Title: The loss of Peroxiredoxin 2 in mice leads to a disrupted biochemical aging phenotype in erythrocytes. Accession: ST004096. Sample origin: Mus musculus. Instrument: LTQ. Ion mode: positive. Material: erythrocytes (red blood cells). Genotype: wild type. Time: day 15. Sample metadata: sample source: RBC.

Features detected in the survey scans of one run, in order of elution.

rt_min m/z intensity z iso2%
5.37 387.2 5.5e4 - -
5.37 784.4 3.1e4 - -
5.37 768.4 2.4e4 - -
5.37 155.1 1.6e4 - -
5.37 827.2 1.5e4 - -
5.37 226.3 1.3e4 - -
5.37 750.3 1.3e4 - -
5.38 379.4 6.7e4 - -
5.38 804.5 6.3e4 - -
5.38 287.3 6.1e4 - -
5.38 309.2 5.5e4 - -
5.38 476.1 5.3e4 - -
5.38 794.5 4.8e4 1 -
5.38 720.4 4.6e4 - -
5.38 428.1 4.0e4 - -
5.38 806.5 3.7e4 - -
5.38 860.4 3.2e4 - -
5.38 224.2 2.7e4 - -
5.38 708.7 2.5e4 - -
5.38 658.5 2.2e4 - -
5.38 787.5 2.2e4 - -
5.38 808.6 2.1e4 - -
5.38 852.7 2.1e4 - -
5.38 557.2 1.8e4 - -
5.38 745.6 9.4e3 - -
5.39 833.5 6.1e4 - -
5.39 488.2 5.1e4 - -
5.39 299.2 4.5e4 - -
5.39 532.3 3.5e4 - -
5.39 576.3 3.3e4 - -
5.39 437.2 2.7e4 - -
5.39 124.1 2.6e4 - -
5.39 821.5 2.3e4 - -
5.39 772.6 2.2e4 - -
5.39 620.5 1.6e4 - -
5.39 541.5 1.4e4 - -
5.39 164.2 2.5e4 - -
5.39 493.4 2.3e4 - -
5.39 514.1 2.3e4 - -
5.39 846.7 2.2e4 - -
5.39 800.7 1.6e4 - -
5.39 862.7 1.5e4 - -
5.39 734.8 1.3e4 - -
5.39 710.4 1.1e4 - -
5.40 810.8 6.8e4 - -
5.40 264.1 4.9e4 - -
5.40 797.6 3.8e4 - -
5.40 347.2 3.2e4 - -
5.40 236.2 2.3e4 - -
5.40 890.0 2.3e4 - -
5.40 118.3 1.3e4 - -
5.40 864.4 1.3e4 - -
5.40 783.5 6.7e4 - -
5.40 740.3 6.1e4 - -
5.40 352.2 5.1e4 - -
5.40 720.6 3.2e4 - -
5.40 902.3 2.4e4 - -
5.40 487.6 2.0e4 - -
5.40 483.4 1.3e4 - -
5.40 516.4 1.1e4 - -
5.41 412.4 6.0e4 - -
5.41 619.4 1.3e4 - -
5.41 190.2 1.2e4 - -
5.42 534.1 7.2e4 1 -
5.42 316.2 4.1e4 - -
5.42 586.2 1.7e4 - -
5.42 518.4 1.3e4 - -
5.42 595.1 1.3e4 - -
5.42 674.6 1.1e4 - -
5.42 153.2 1.0e4 - -
5.42 449.4 4.1e4 - -
5.42 255.2 3.4e4 - -
5.42 490.3 2.2e4 - -
5.42 539.4 1.8e4 - -
5.42 749.6 1.8e4 - -
5.42 732.2 1.4e4 - -
5.43 570.2 2.7e4 - -
5.43 741.4 2.7e4 - -
5.43 614.4 1.4e4 - -
5.44 460.3 7.2e4 - -
5.44 566.3 6.2e4 - -
5.44 453.4 3.8e4 - -
5.44 404.2 3.5e4 - -
5.44 800.4 2.0e4 - -
5.44 218.2 1.4e4 - -
5.44 149.1 1.4e4 - -
5.44 189.1 1.3e4 - -
5.44 363.0 6.4e4 - -
5.44 366.2 6.3e4 - -
5.44 263.3 4.8e4 - -
5.44 461.3 4.0e4 - -
5.44 649.3 2.6e4 - -
5.44 743.6 2.0e4 - -
5.44 761.8 1.8e4 - -
5.44 561.1 1.7e4 - -
5.44 558.1 1.6e4 - -
5.44 577.4 1.5e4 - -
5.44 860.9 1.3e4 - -
5.44 729.4 9.0e3 - -
5.45 365.4 6.8e4 - -
5.45 810.4 6.3e4 - -
5.45 854.6 5.3e4 1 -
5.45 409.3 4.2e4 - -
5.45 315.4 3.8e4 - -
5.45 408.1 3.7e4 - -
5.45 673.0 2.9e4 - -
5.45 642.4 1.8e4 - -
5.45 188.1 1.5e4 - -
5.46 436.2 7.4e4 - -
5.46 723.5 7.3e4 1 -
5.46 766.4 6.2e4 1 -
5.46 725.5 5.2e4 - -
5.46 554.1 4.5e4 - -
5.46 486.1 4.3e4 - -
5.46 727.6 3.9e4 - -
5.46 647.2 3.8e4 1 -
5.46 854.3 3.6e4 1 -
5.46 512.3 3.6e4 - -
5.46 696.0 3.5e4 - -
5.46 653.4 2.1e4 - -
5.46 793.1 1.5e4 - -
5.46 242.3 1.4e4 - -
5.46 862.4 1.4e4 - -
5.46 629.9 1.2e4 - -
5.46 379.2 6.3e4 - -
5.46 317.4 5.7e4 - -
5.46 639.5 5.1e4 - -
5.46 468.1 4.8e4 - -
5.46 432.3 4.5e4 - -
5.46 319.2 4.2e4 - -
5.46 595.6 3.9e4 - -
5.46 683.5 3.2e4 - -
5.46 553.5 3.1e4 - -
5.46 824.4 3.1e4 - -
5.46 762.6 2.4e4 - -
5.46 187.1 2.1e4 - -
5.46 601.6 1.6e4 - -
5.46 695.4 1.6e4 - -
5.46 713.3 1.6e4 - -
5.46 801.3 1.3e4 - -
5.46 827.0 1.3e4 - -
5.46 773.4 1.2e4 - -
5.47 550.4 5.7e4 - -
5.47 283.2 5.2e4 - -
5.47 576.3 2.4e4 - -
5.47 515.5 1.9e4 - -
5.47 351.3 1.6e4 - -
5.48 752.3 6.1e4 - -
5.48 326.2 5.3e4 - -
5.48 511.5 5.0e4 - -
5.48 408.5 4.4e4 - -
5.48 578.4 3.6e4 1 -
5.48 754.4 2.5e4 - -
5.48 757.4 2.1e4 - -
5.48 375.3 5.3e4 - -
5.48 630.3 4.9e4 1 -
5.48 718.5 4.8e4 - -
5.48 628.5 4.5e4 - -
5.48 278.3 3.8e4 - -
5.48 740.9 3.3e4 - -
5.48 509.4 3.3e4 - -
5.48 716.5 2.9e4 - -
5.48 364.1 2.5e4 - -
5.48 717.3 2.5e4 - -
5.48 780.1 2.3e4 - -
5.48 624.2 1.6e4 - -
5.48 737.3 1.6e4 - -
5.49 572.4 2.3e4 - -
5.49 690.2 1.9e4 - -
5.49 866.4 1.6e4 - -
5.49 881.0 1.4e4 - -
5.49 581.6 1.2e4 - -
5.49 118.3 9.6e3 - -
5.50 505.3 5.6e4 - -
5.50 850.4 5.2e4 1 -
5.50 500.3 5.0e4 - -
5.50 483.6 3.4e4 - -
5.50 501.3 3.2e4 - -
5.50 748.6 3.0e4 - -
5.50 745.6 2.5e4 - -
5.50 294.2 2.1e4 - -
5.50 853.4 1.8e4 - -
5.50 523.7 1.6e4 - -
5.50 104.2 1.5e4 - -
5.50 262.2 1.2e4 - -
5.50 656.2 1.1e4 - -
5.50 321.2 5.7e4 - -
5.50 424.2 5.3e4 - -
5.50 791.4 4.0e4 - -
5.50 738.4 2.5e4 - -
5.50 626.2 2.1e4 - -
5.50 827.3 2.0e4 - -
5.50 208.2 1.7e4 - -
5.50 177.1 1.6e4 - -
5.50 253.3 1.5e4 - -
5.50 191.2 1.5e4 - -
5.50 606.4 1.5e4 - -
5.50 692.5 1.4e4 - -
5.50 698.4 1.4e4 - -
5.50 248.1 9.7e3 - -
